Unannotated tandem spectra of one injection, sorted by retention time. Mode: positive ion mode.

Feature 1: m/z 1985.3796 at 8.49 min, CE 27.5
146.982 12; 184.074 100; 198.089 8; 542.487 27; 623.505 8; 645.487 87;
646.491 12; 666.487 23; 769.476 33; 828.555 26; 874.675 8; 1115.549 8;
1579.054 8; 1805.698 10

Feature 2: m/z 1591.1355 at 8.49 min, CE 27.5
125.000 4; 184.074 100; 185.077 11; 277.688 4; 344.695 3; 372.121 4;
432.919 4; 462.321 4; 500.324 4

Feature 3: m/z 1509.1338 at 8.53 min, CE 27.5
125.000 4; 184.074 100

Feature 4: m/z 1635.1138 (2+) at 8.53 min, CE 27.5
513.240 3; 623.506 9; 624.508 4; 645.487 100; 646.490 53; 769.480 54;
770.484 34; 828.554 47; 829.558 34

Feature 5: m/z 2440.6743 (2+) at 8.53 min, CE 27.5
623.510 8; 645.488 100; 646.491 23; 769.481 69; 770.489 11; 820.593 5;
828.554 95; 829.555 21; 830.566 4; 929.453 3; 1634.113 5; 1876.440 3;
3472.797 3

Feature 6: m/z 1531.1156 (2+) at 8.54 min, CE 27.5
507.099 4; 539.814 3; 542.493 70; 623.511 3; 645.488 50; 666.485 100;
725.558 64; 769.479 39; 828.553 37; 1465.144 3; 2060.411 4; 2481.146 4;
2665.441 4

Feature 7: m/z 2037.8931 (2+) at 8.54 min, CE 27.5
623.504 11; 645.488 100; 646.490 29; 769.481 71; 770.484 18; 820.593 4;
828.554 71; 829.556 22

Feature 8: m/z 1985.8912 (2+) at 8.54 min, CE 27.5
542.495 30; 623.512 5; 645.487 100; 646.488 17; 666.487 39; 667.490 10;
725.557 26; 769.479 76; 770.488 16; 828.555 75; 829.558 20; 2129.113 5;
2353.598 7; 3194.104 6

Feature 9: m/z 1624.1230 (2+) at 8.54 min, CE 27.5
478.334 11; 550.331 23; 623.506 13; 645.487 100; 645.590 7; 646.493 42;
647.497 8; 769.479 54; 770.484 28; 806.567 25; 807.573 12; 828.553 61;
829.557 30; 1164.415 6

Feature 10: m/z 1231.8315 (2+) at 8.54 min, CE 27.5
623.508 10; 624.512 3; 645.488 100; 646.492 28; 769.480 47; 770.483 15;
828.555 30; 829.556 11

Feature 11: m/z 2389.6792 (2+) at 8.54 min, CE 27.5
507.169 10; 542.496 18; 623.507 10; 645.487 95; 646.495 36; 666.492 32;
699.691 8; 725.561 26; 769.481 63; 770.487 27; 828.554 100; 829.549 32;
2459.981 9; 3132.915 9

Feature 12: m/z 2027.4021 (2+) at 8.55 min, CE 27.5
623.512 8; 645.487 100; 646.491 45; 666.489 8; 671.507 10; 769.479 58;
770.486 35; 806.567 28; 807.584 9; 828.556 76; 829.559 34; 854.571 10;
3502.247 8; 4022.458 9

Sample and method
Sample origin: Mus musculus
Mass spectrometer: Thermo Q Exactive Orbitrap
Treatment: vehicle
Material: blood plasma
Medium: control diet
Sample: sample source: Plasma; chromatography: Reversed phase; Thermo Acclaim C30 (150 x 2.1mm,3um)
Study: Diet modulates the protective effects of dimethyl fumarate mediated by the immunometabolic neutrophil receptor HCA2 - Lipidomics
